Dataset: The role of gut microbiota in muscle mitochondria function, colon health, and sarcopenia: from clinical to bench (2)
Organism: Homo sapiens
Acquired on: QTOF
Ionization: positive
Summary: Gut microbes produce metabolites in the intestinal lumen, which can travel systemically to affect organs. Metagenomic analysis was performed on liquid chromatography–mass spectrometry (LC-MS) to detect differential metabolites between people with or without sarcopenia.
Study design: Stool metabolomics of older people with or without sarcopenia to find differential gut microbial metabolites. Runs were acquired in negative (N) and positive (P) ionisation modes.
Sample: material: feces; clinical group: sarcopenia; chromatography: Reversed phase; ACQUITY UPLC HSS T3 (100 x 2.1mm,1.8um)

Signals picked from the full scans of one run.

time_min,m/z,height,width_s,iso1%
3.82,89.060,2.6e2,5,-
3.83,205.122,5.0e2,39,-
3.85,172.134,8.1e2,9,-
3.85,194.115,4.0e2,7,-
3.86,416.264,7.2e2,3,-
3.86,479.241,6.5e2,2,-
3.86,240.987,3.0e2,4,-
3.87,107.967,4.0e2,37,-
3.87,85.065,5.2e2,36,-
3.87,623.306,2.6e2,8,-
3.88,335.147,3.4e2,7,-
3.88,363.178,3.2e2,6,-
3.89,323.184,4.6e2,59,-
3.89,460.232,3.8e2,2,-
3.90,418.233,3.9e2,3,-
3.90,273.064,3.7e2,2,-
3.90,85.029,3.1e2,2,-
3.91,421.173,8.2e2,3,-
3.91,359.714,6.4e2,2,-
3.91,423.188,6.2e2,3,-
3.91,372.237,4.1e2,3,-
3.92,701.391,1.1e3,3,-
3.92,399.191,9.4e2,3,-
3.92,155.107,8.4e2,21,-
3.92,357.236,5.4e2,2,-
3.92,350.123,4.7e2,2,-
3.92,207.138,3.1e2,4,-
3.92,99.044,8.7e2,49,-
3.92,223.094,8.6e2,14,-
3.92,179.107,7.4e2,34,-
3.92,259.201,5.7e2,6,-
3.92,137.097,4.6e2,34,-
3.92,287.020,4.5e2,3,-
3.92,89.060,2.7e2,3,-
3.93,211.034,9.0e2,4,-
3.93,337.169,7.7e2,12,-
3.93,246.044,6.4e2,3,-
3.93,251.126,6.3e2,44,-
3.93,107.086,5.2e2,37,-
3.93,311.146,5.1e2,21,-
3.93,339.178,5.0e2,50,-
3.93,295.115,4.7e2,5,-
3.93,137.060,3.3e2,10,-
3.94,237.110,1.2e3,16,-
3.94,279.120,1.1e3,37,-
3.94,253.143,9.5e2,26,-
3.94,265.038,9.2e2,3,-
3.94,95.086,7.7e2,20,-
3.94,113.060,7.3e2,40,-
3.94,125.096,7.1e2,10,-
3.94,193.122,5.5e2,11,-
3.94,269.137,5.5e2,21,-
3.94,263.126,5.4e2,32,-
3.94,93.070,5.3e2,49,-
3.94,255.121,5.1e2,10,-
3.94,323.147,4.3e2,11,-
3.94,230.066,3.6e2,2,-
3.94,335.151,3.3e2,3,-
3.94,261.991,3.2e2,3,-
3.95,223.132,1.1e3,46,-
3.95,197.117,1.1e3,30,-
3.95,81.070,9.5e2,34,-
3.95,199.133,7.3e2,18,-
3.95,181.098,7.0e2,2,-
3.95,151.112,5.4e2,34,-
3.95,297.131,5.2e2,27,-
3.95,303.170,4.8e2,7,-
3.95,121.101,3.9e2,9,-
3.95,292.180,3.7e2,3,-
3.95,262.164,2.6e2,3,-
3.96,255.159,7.5e2,16,-
3.96,228.124,6.0e2,9,-
3.96,215.127,3.8e2,27,-
3.96,213.113,3.5e2,2,-
3.96,418.278,3.4e2,5,-
3.96,257.139,2.8e2,4,-
3.96,219.138,2.7e2,7,-
3.97,113.097,4.6e2,10,-
3.97,71.049,4.1e2,29,-
3.97,267.158,4.0e2,39,-
3.97,130.159,4.0e2,58,-
3.97,163.112,3.9e2,14,-
3.97,505.293,3.4e2,2,-
3.97,445.280,5.5e2,7,-
3.97,285.130,3.6e2,14,-
3.98,358.221,1.0e3,6,-
3.98,204.123,5.5e2,2,-
3.98,384.204,3.8e2,2,-
3.98,299.147,3.8e2,11,-
3.98,71.953,3.7e2,6,-
3.98,261.148,2.3e2,3,-
3.99,745.416,6.3e2,2,-
3.99,281.175,6.3e2,34,-
3.99,502.232,6.2e2,2,-
3.99,379.249,5.2e2,2,-
3.99,381.726,5.1e2,2,-
4.00,524.213,9.7e2,2,-
4.00,271.153,3.9e2,13,-
4.00,172.977,3.4e2,6,-
4.00,141.040,3.0e2,5,-
4.00,213.149,3.0e2,7,-
4.00,355.172,2.8e2,5,-
4.01,319.164,1.1e3,6,-
4.01,200.128,1.1e3,2,-
4.01,164.071,7.6e2,2,-
4.01,123.081,6.6e2,36,-
4.01,345.118,5.1e2,2,-
4.01,593.295,4.0e2,6,-
4.01,257.174,3.9e2,8,-
4.01,196.033,3.8e2,2,-
4.01,258.172,3.7e2,3,-
4.02,202.050,9.7e2,3,-
4.02,79.055,5.2e2,39,-
4.02,212.092,4.3e2,6,-
4.02,278.036,4.3e2,3,-
4.02,341.150,3.1e2,2,-
4.02,274.165,2.8e2,11,-
4.02,277.141,2.7e2,3,-
4.02,297.168,8.6e2,13,-
4.02,288.180,5.4e2,5,-
4.02,496.251,3.5e2,2,-
4.02,159.992,2.9e2,5,-
4.03,273.167,8.0e2,5,-
4.04,347.106,6.4e2,3,-
4.04,195.063,5.8e2,2,-
4.04,325.124,4.1e2,2,-
4.04,153.091,3.4e2,10,-
4.05,446.310,5.0e2,4,-
4.05,367.186,3.7e2,6,-
4.06,508.216,1.2e3,3,28
4.06,91.055,5.2e2,48,-
4.06,89.060,3.5e2,3,-
4.07,784.487,9.6e2,3,-
4.07,244.028,7.9e2,4,-
4.07,401.261,6.2e2,2,-
4.07,403.740,4.8e2,2,-
4.07,285.053,4.0e2,2,-
4.07,158.061,3.9e2,3,-
4.07,206.081,1.0e3,3,-
4.07,349.117,8.5e2,4,-
4.07,176.070,8.0e2,3,-
4.07,333.124,6.0e2,3,-
4.07,275.118,5.9e2,4,-
4.07,623.306,5.4e2,5,-
4.07,77.039,5.0e2,15,-
4.07,361.119,4.7e2,3,-
4.07,263.121,4.6e2,2,-
4.07,310.201,3.7e2,2,-
4.08,291.113,8.7e2,4,-
4.08,134.060,5.8e2,4,-
4.08,307.109,5.5e2,3,-
4.08,208.060,4.0e2,4,-
4.08,162.055,3.4e2,2,-
4.08,625.321,2.8e2,3,-
4.09,124.076,6.8e2,11,-
4.10,695.324,1.2e3,4,46
4.10,136.076,1.0e3,5,-
4.10,305.148,4.4e2,5,-
4.10,118.066,3.6e2,4,-
4.11,673.341,4.4e2,3,-
4.12,109.101,7.1e2,3,-
4.12,416.264,4.3e2,2,-
4.12,321.143,3.3e2,2,-
4.13,828.513,5.8e2,2,-
4.14,314.196,3.1e2,7,-
4.15,353.134,3.1e2,2,-
4.15,195.102,3.0e2,3,-
4.15,67.055,2.6e2,6,-
4.16,268.118,5.6e2,2,-
4.16,81.034,3.7e2,8,-
4.16,177.948,2.8e2,10,-
4.17,237.148,7.4e2,33,-
4.17,214.988,3.5e2,10,-
4.17,107.086,3.2e2,5,-
4.17,151.112,2.8e2,4,-
4.17,360.237,1.1e3,4,-
4.17,107.967,4.1e2,11,-
4.17,151.075,3.4e2,9,-
4.17,141.091,3.4e2,8,-
4.17,121.102,3.1e2,6,-
4.17,288.180,3.0e2,4,-
4.17,137.060,2.6e2,3,-
4.18,391.147,4.1e2,3,-
4.18,283.153,3.5e2,8,-
4.19,235.132,6.2e2,49,-
4.19,372.237,5.1e2,3,-
4.19,262.981,4.5e2,10,-
4.19,255.122,4.1e2,6,-
4.19,213.149,3.9e2,12,-
4.19,309.167,3.6e2,12,-
4.19,267.158,3.6e2,11,-
4.19,217.106,3.2e2,4,-
4.19,163.112,2.9e2,5,-
4.20,295.152,9.8e2,35,-
4.20,293.136,8.1e2,30,-
4.20,321.168,4.8e2,45,-
4.20,175.028,3.8e2,15,-
4.20,141.040,3.3e2,12,-
4.20,183.139,3.2e2,7,-
4.21,329.147,7.2e2,3,-
